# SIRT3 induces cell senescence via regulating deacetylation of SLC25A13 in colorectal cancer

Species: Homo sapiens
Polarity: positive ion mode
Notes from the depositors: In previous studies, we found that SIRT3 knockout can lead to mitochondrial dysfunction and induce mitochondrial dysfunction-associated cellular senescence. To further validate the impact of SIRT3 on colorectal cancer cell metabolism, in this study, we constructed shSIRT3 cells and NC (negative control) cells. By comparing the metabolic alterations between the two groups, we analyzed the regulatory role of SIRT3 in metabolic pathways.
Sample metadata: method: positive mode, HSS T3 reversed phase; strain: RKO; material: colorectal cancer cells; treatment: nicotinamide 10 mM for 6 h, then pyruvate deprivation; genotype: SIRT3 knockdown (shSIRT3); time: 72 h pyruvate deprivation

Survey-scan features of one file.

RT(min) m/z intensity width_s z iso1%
4.32 278.5710 1.2e6 10 2 20
4.34 345.0002 1.5e6 33 - -
4.34 372.5429 8.4e5 29 - -
4.34 131.0698 5.6e5 30 - -
4.34 151.0746 3.8e5 79 - -
4.37 364.1152 7.8e5 16 - -
4.38 114.0313 1.2e6 5 - -
4.38 140.0699 6.8e5 5 - -
4.38 245.0885 3.8e5 9 - -
4.40 215.1379 6.2e5 22 - -
4.41 176.0368 4.2e6 25 1 8
4.41 744.0785 4.7e5 29 - -
4.41 156.1376 3.8e5 29 - -
4.44 380.1100 3.5e5 49 - -
4.46 579.0377 5.5e5 19 - -
4.46 386.5845 3.7e5 13 - -
4.46 346.0029 3.1e5 11 - -
4.47 511.1258 3.4e6 16 1 25
4.47 424.0996 3.0e6 10 - -
4.47 281.0786 8.5e5 8 - -
4.47 516.1034 6.7e5 11 2 39
4.47 246.0726 5.6e5 18 - -
4.47 429.1156 4.3e5 16 - -
4.47 334.0074 3.2e5 13 - -
4.49 542.0549 4.9e6 12 1 29
4.49 96.0081 4.0e6 14 1 4
4.49 118.0860 3.3e6 6 - -
4.49 343.9919 3.3e6 32 - -
4.49 133.0489 1.9e6 29 - -
4.49 283.0311 1.8e6 22 1 14
4.49 114.0314 1.6e6 8 - -
4.49 508.1173 1.4e6 7 2 38
4.49 95.0241 1.3e6 21 - -
4.49 578.0310 7.3e5 20 - -
4.49 346.9999 6.7e5 24 - -
4.49 630.1508 4.2e5 11 2 51
4.50 97.0284 2.3e6 58 - -
4.50 386.0829 8.4e5 14 - -
4.50 288.2014 8.4e5 8 - -
4.50 112.9952 5.6e5 21 - -
4.50 260.1591 5.4e5 9 - -
4.50 111.0803 4.9e5 255 - -
4.50 241.1533 4.6e5 80 - -
4.50 787.1291 3.8e5 12 1 47
4.50 284.2650 3.2e5 84 - -
4.50 786.1221 3.1e5 10 - -
4.52 264.0488 1.2e6 17 2 30
4.52 140.0699 7.3e5 7 - -
4.52 545.0633 4.1e5 10 - -
4.52 413.0852 3.3e5 48 - -
4.52 268.0543 3.1e5 9 - -
4.53 113.0302 1.3e6 16 - -
4.56 138.0543 1.2e6 86 - -
4.56 329.0273 5.7e5 39 - -
4.56 160.0961 3.8e5 131 - -
4.58 427.3759 4.7e5 248 - -
4.59 118.0860 3.6e6 87 - -
4.59 112.0503 5.0e5 47 - -
4.61 348.0684 1.4e6 30 1 12
4.61 322.0752 1.1e6 10 - -
4.62 338.0997 4.0e6 21 1 12
4.67 103.0389 2.8e6 134 - -
4.68 192.9785 3.1e5 73 - -
4.74 240.1078 6.2e5 14 - -
4.77 99.0441 2.0e6 98 - -
4.77 154.0492 3.6e5 138 - -
4.79 125.0957 4.4e5 253 - -
4.80 115.0750 5.2e5 8 - -
4.82 102.0549 3.7e6 77 - -
4.82 140.0699 6.6e5 42 - -
4.82 174.0753 4.8e5 50 - -
4.86 188.0533 1.8e6 18 - -
4.88 204.0273 3.4e5 18 - -
4.89 108.0443 1.3e6 229 - -
4.89 353.1174 7.0e5 7 - -
4.89 211.1288 4.7e5 18 - -
4.89 149.0449 3.3e5 9 - -
4.91 331.1355 1.2e6 7 - -
4.91 167.0689 1.1e6 13 - -
4.91 167.0555 3.2e5 13 - -
4.92 191.9706 3.3e5 80 - -
5.00 437.1313 1.4e6 14 1 18
5.00 192.0857 1.1e6 12 - -
5.01 315.0520 8.3e5 13 2 20
5.01 115.0750 4.9e5 32 - -
5.01 88.0233 3.4e5 13 - -
5.04 167.0807 3.3e5 53 - -
5.04 187.0956 3.2e5 89 - -
5.06 164.0558 5.0e5 12 - -
5.09 126.0658 1.3e6 10 - -
5.10 242.1121 4.3e5 11 - -
5.12 84.0784 3.3e5 24 - -
5.16 258.0529 4.7e5 9 - -
5.19 104.0706 1.3e6 209 - -
5.33 101.0961 5.3e6 157 - -
5.33 103.0753 1.4e6 151 - -
5.33 140.0699 6.5e5 6 - -
5.34 85.0844 2.7e6 144 - -
5.34 314.1216 1.1e6 36 - -
5.34 116.1068 6.4e5 144 - -
5.34 88.0233 4.0e5 36 - -
5.37 221.0910 3.4e5 21 - -
5.38 243.9765 4.0e5 18 - -
5.43 202.0700 3.3e5 38 - -
5.44 220.0805 9.5e5 18 - -
5.44 238.0922 5.2e5 16 - -
5.47 154.0855 4.6e5 134 - -
5.49 140.0699 7.3e5 9 - -
5.56 102.0913 4.7e6 140 - -
5.58 294.1531 1.1e6 45 1 13
5.58 276.1427 3.1e5 47 - -
5.59 359.5184 3.4e5 21 - -
5.62 362.0841 4.4e5 23 - -
5.65 359.0155 8.6e5 18 - -
5.65 542.0657 6.0e5 16 - -
5.65 307.0745 5.7e5 12 - -
5.67 664.1128 3.0e6 21 1 24
5.68 90.9478 3.6e6 126 - -
5.68 113.9635 2.6e6 91 - -
5.68 153.9552 1.6e6 136 - -
5.70 136.9526 1.2e6 93 - -
5.70 196.0019 4.4e5 82 - -
5.76 88.0233 3.2e5 9 - -
5.77 95.0604 3.3e5 126 - -
5.79 115.0751 6.4e5 25 - -
5.79 157.0852 3.4e5 131 - -
5.80 349.0524 9.2e5 19 - -
5.80 333.0521 3.3e5 14 - -
5.83 88.0232 3.4e5 8 - -
5.88 113.0344 5.3e6 8 - -
5.88 102.0549 3.2e6 18 - -
5.88 326.0550 7.3e5 25 - -
5.88 115.0750 5.3e5 15 - -
5.89 204.1221 8.0e5 32 - -
5.89 335.0408 5.0e5 24 - -
5.89 162.0576 3.1e5 29 - -
5.91 216.0857 6.8e5 22 - -
5.91 140.0699 6.5e5 29 - -
5.94 307.0992 1.6e6 10 2 30
5.95 96.8411 7.0e5 22 - -
5.97 635.1378 5.0e5 30 - -
5.97 538.1245 3.8e5 14 - -
5.98 484.1142 2.6e6 14 1 17
5.98 355.0724 5.9e5 12 - -
5.98 640.1124 4.9e5 11 2 66
5.98 669.0736 3.4e5 14 - -
5.98 177.0319 3.4e5 10 - -
6.00 364.0631 1.6e6 39 - -
6.00 334.0409 1.5e6 19 2 21
6.00 339.0550 7.5e5 13 - -
6.00 315.0790 6.7e5 19 - -
6.00 76.7697 6.6e5 15 - -
6.00 265.1460 4.9e5 35 - -
6.00 364.1150 4.2e5 40 - -
6.00 84.0432 3.8e5 14 - -
6.00 331.5401 3.3e5 8 - -
6.01 275.5657 1.6e6 14 2 25
6.01 298.5684 1.2e6 13 2 29
6.01 269.5654 6.0e5 14 - -
6.01 188.1273 3.5e5 10 - -
6.01 326.5561 3.3e5 19 - -
6.01 381.0874 3.1e5 13 - -
6.03 307.0631 2.5e6 14 - -
6.03 568.1343 3.5e5 5 - -
6.03 306.0737 3.2e5 11 - -
6.04 307.0672 2.1e6 15 - -
6.04 333.5370 1.9e6 18 1 16
6.04 666.0665 8.9e5 17 - -
6.04 639.6115 7.0e5 16 1 46
6.04 613.1770 5.4e5 14 - -
6.04 307.5643 4.5e5 13 - -
6.06 264.1428 3.7e6 39 - -
6.06 246.1323 1.1e6 35 1 16
6.06 311.5423 1.1e6 15 - -
6.06 667.0729 6.5e5 16 1 14
6.06 193.1075 3.9e5 12 - -
6.06 486.1100 3.1e5 9 - -
6.07 103.0389 2.2e6 7 - -
6.07 351.5258 4.9e5 10 - -
6.07 311.1222 3.4e5 15 - -
6.09 102.0549 2.5e6 7 - -
6.12 298.1128 1.1e6 14 - -
6.13 96.8409 4.9e5 5 - -
6.15 88.0232 3.5e5 9 - -
6.16 79.0182 5.7e5 65 - -
6.16 100.1121 4.2e5 14 - -
6.21 140.0700 6.8e5 51 - -
6.27 102.0913 4.9e6 125 - -
6.27 86.0603 2.1e6 193 - -
6.27 115.0387 2.0e6 12 - -
6.28 153.9552 1.7e6 119 - -
6.28 172.0960 5.6e5 48 - -
6.33 116.1068 7.0e5 129 - -
6.34 251.0626 7.0e5 17 - -
6.37 125.9858 3.1e5 91 - -
6.39 115.0387 2.0e6 7 - -
6.42 82.0735 5.5e5 221 - -
6.42 256.2621 4.4e5 120 - -
6.43 113.0959 3.7e5 213 - -
6.46 95.0605 3.5e5 117 - -
6.51 141.0903 4.2e5 264 - -
6.52 115.0388 3.9e6 8 - -
6.57 153.0903 3.3e5 99 - -
6.58 102.0549 3.3e6 122 - -
6.63 115.0387 5.0e6 8 - -
6.64 84.9599 7.4e5 315 - -
6.67 155.1059 4.5e5 292 - -
6.67 101.0346 4.0e5 254 - -
6.69 135.9448 3.1e6 251 - -
6.69 211.2046 3.5e5 119 - -
6.69 141.0652 3.1e5 111 - -
6.72 196.0019 4.7e5 116 - -
6.72 152.0496 3.3e5 18 - -
6.73 153.0531 9.8e5 19 - -
6.75 177.9915 5.5e5 201 - -
6.75 153.0400 4.2e5 15 - -
6.75 287.2201 3.4e5 41 - -
6.76 127.1113 7.5e5 330 - -
6.76 541.1974 4.7e5 9 - -
6.76 220.0628 3.5e5 20 - -
6.78 221.1525 6.9e5 299 - -
6.81 115.0750 4.8e5 9 - -
6.82 258.1071 2.4e6 15 1 13
6.84 112.0504 3.0e6 18 1 5
6.85 84.0784 4.0e5 19 - -
6.85 162.0753 3.5e5 43 - -
6.87 119.0852 7.0e5 350 - -
6.91 171.1008 3.5e5 217 - -
6.98 140.0698 6.4e5 29 - -
6.98 123.0801 3.5e5 122 - -
7.00 401.1216 1.9e6 15 1 14
7.00 284.0800 5.4e5 12 - -
7.00 198.0752 3.2e5 47 - -
7.01 170.0645 4.5e6 13 2 13
7.01 192.0593 1.2e6 18 2 20
7.01 115.0750 5.1e5 8 - -
7.01 383.1110 4.8e5 12 - -
7.01 198.0864 3.5e5 17 - -
7.03 194.0651 5.4e5 16 - -
7.03 310.0950 3.5e5 13 - -
7.03 203.1381 3.4e5 15 - -
7.04 385.1267 5.3e6 12 1 14
7.04 300.0745 5.9e5 17 - -
7.04 192.5514 3.5e5 20 - -
7.06 323.0622 6.1e5 26 - -
7.07 121.1220 1.4e6 252 - -
7.09 103.0389 2.6e6 115 - -
7.09 115.0749 5.7e5 6 - -
7.09 359.1048 4.7e5 10 - -
7.09 143.1060 4.3e5 276 - -
7.09 261.1431 3.2e5 12 - -
7.09 189.1225 3.1e5 16 - -
7.10 99.0441 2.5e6 115 - -
7.10 115.0387 2.4e6 63 - -
7.10 88.0759 2.0e6 280 - -
7.10 125.9606 1.6e6 248 - -
7.10 109.1010 1.4e6 387 - -
7.10 95.0856 1.3e6 312 - -
7.10 100.0757 1.3e6 120 - -
7.10 180.0647 6.2e5 293 - -
7.10 237.2201 3.6e5 120 - -
7.13 329.0040 3.0e5 39 - -
7.15 111.1167 1.1e6 355 - -
7.18 98.0965 1.3e6 253 - -
7.18 81.0338 1.2e6 45 - -
7.18 229.0807 6.0e5 20 - -
7.19 83.0858 8.9e5 247 - -
7.19 115.0750 5.4e5 15 - -
7.19 188.1272 4.6e5 26 - -
7.21 118.9671 6.6e5 119 - -
7.21 129.1269 5.2e5 273 - -
7.22 91.0575 1.0e6 302 - -
7.22 327.9970 4.4e5 22 - -
7.25 252.0657 3.7e5 14 - -
7.25 196.1184 3.2e5 14 - -
7.27 204.1221 7.1e5 43 - -
7.28 151.0607 4.1e6 26 1 7
7.28 117.0907 1.0e6 254 - -
7.28 239.1013 4.8e5 13 - -
7.28 140.9610 3.4e5 120 - -
7.31 251.0625 3.1e6 16 - -
7.31 223.9872 1.1e6 5 - -
7.31 194.1167 1.0e6 63 - -
7.31 173.0426 5.0e5 8 - -
7.34 212.1271 1.8e6 15 - -
7.36 244.0803 3.1e6 21 1 12
7.37 158.1168 3.6e5 50 - -
7.39 103.0753 1.8e6 114 - -
7.39 278.0855 1.4e6 21 - -
7.40 87.0806 3.5e6 244 - -
7.45 104.1069 3.4e6 26 1 6
7.46 113.0595 6.6e5 7 - -
7.49 107.9503 1.9e6 207 - -
7.49 115.0750 4.8e5 13 - -
7.51 158.9606 5.4e6 192 - -
7.51 113.9635 5.3e6 33 - -
7.51 159.9684 4.8e6 6 - -
7.51 90.9478 4.7e6 116 1 3
7.51 200.9714 1.9e6 4 - -
7.51 148.9764 1.6e6 117 - -
7.51 223.9872 1.5e6 4 - -
7.51 116.9716 1.5e6 133 - -
7.51 118.9423 1.4e6 6 - -
7.51 131.9737 1.1e6 30 - -
7.51 186.9801 1.1e6 115 - -
7.51 108.9581 9.2e5 16 - -
7.51 137.0704 7.3e5 27 - -
7.51 89.9400 6.7e5 134 - -
7.51 161.9688 6.1e5 194 - -
7.51 114.9560 4.5e5 86 - -
7.51 157.9731 3.4e5 11 - -
7.53 182.9843 4.1e6 4 1 6
7.53 130.9659 1.4e6 117 - -
7.53 115.0364 6.3e5 18 - -
7.53 139.9626 5.0e5 4 - -
7.53 182.0891 4.4e5 5 - -
7.53 111.9682 3.3e5 10 - -
7.54 265.1104 1.0e6 17 1 16
7.54 143.9583 5.5e5 116 - -
7.57 113.0595 6.1e5 11 - -
7.58 85.0650 1.8e6 211 - -
7.58 175.9758 5.1e5 118 - -
7.60 156.9653 4.0e5 117 - -
7.62 223.0625 1.6e6 296 - -
7.62 97.1012 1.0e6 247 - -
7.62 163.9642 3.4e5 51 - -
7.63 148.0597 1.4e6 23 - -
7.64 98.9842 3.2e6 34 - -
7.64 147.0757 3.3e5 24 - -
7.67 137.1319 3.1e6 345 1 15
7.67 100.0838 1.0e6 294 - -
7.67 297.0808 5.2e5 118 - -
7.69 200.9714 1.5e6 5 - -
7.69 223.9873 1.3e6 5 - -
7.69 107.0854 1.3e6 273 1 14
7.69 76.0478 8.9e5 143 - -
7.69 91.0391 8.4e5 121 - -
7.69 371.0992 8.3e5 260 - -
7.69 182.0899 3.8e5 8 - -
7.69 149.9397 3.3e5 16 - -
7.69 172.9764 3.1e5 17 - -
7.70 155.9740 3.9e5 8 - -
7.72 132.0763 2.4e6 12 - -
7.74 118.0860 3.1e6 123 - -
7.74 160.0750 3.6e5 17 - -
7.75 380.1102 3.4e6 22 1 17
7.76 153.1267 7.3e5 299 - -
7.76 143.0809 5.4e5 30 - -
7.78 146.9606 1.0e6 193 - -
7.78 219.1733 4.7e5 274 - -
7.81 271.2254 4.7e5 172 - -
7.84 201.0073 2.2e6 113 - -
7.84 160.1073 2.1e6 25 1 8
7.85 85.0844 3.3e6 147 - -
7.85 199.1683 1.8e6 385 - -
7.85 116.1148 1.1e6 327 - -
7.85 445.1177 4.2e5 268 - -
7.85 123.1165 3.6e5 119 - -
7.87 219.0178 7.1e5 117 - -
7.87 103.1117 4.6e5 121 - -
7.87 145.1216 4.3e5 251 - -
7.88 128.9503 3.2e6 118 - -
7.88 101.0597 1.7e6 391 - -
7.88 84.0834 3.8e5 17 - -
7.90 186.9554 2.1e6 82 - -
7.90 331.2825 4.0e5 114 - -
7.90 185.9838 3.9e5 76 - -
7.91 142.0969 8.9e5 18 - -
7.93 143.0333 2.2e6 122 - -
7.93 163.9395 1.4e6 26 - -
7.93 181.9500 6.9e5 14 - -
7.93 205.9862 3.2e5 82 - -
7.95 113.0595 6.8e5 20 - -
7.95 239.1477 3.9e5 112 - -
7.95 164.0335 3.9e5 46 - -
7.96 176.9711 1.4e6 191 - -
7.96 139.0384 6.8e5 38 - -
7.96 135.0799 5.4e5 293 - -
7.96 139.1111 5.3e5 291 - -
7.96 115.0751 5.0e5 11 - -
7.96 257.2461 3.8e5 121 - -
7.96 598.0650 3.2e5 4 - -
7.96 204.9659 3.2e5 18 - -
7.97 405.0073 1.7e6 4 - -
7.97 136.0210 1.4e6 390 - -
7.97 608.0855 6.7e5 4 - -
7.97 168.0760 3.2e5 119 - -
8.00 307.0818 5.1e6 5 2 25
8.00 388.1074 2.0e6 4 - -
8.00 413.0854 1.9e6 33 2 56
8.00 257.0680 1.3e6 3 - -
8.00 389.0838 1.2e6 5 - -
8.00 327.0580 1.1e6 3 - -
8.00 343.0921 1.1e6 3 - -
8.00 128.0450 8.1e5 4 - -
8.00 513.2326 5.4e5 3 - -
8.00 193.0672 4.4e5 4 - -
8.00 139.0859 3.2e5 14 - -
8.02 110.0347 5.5e6 4 - -
8.02 520.1874 5.5e6 3 - -
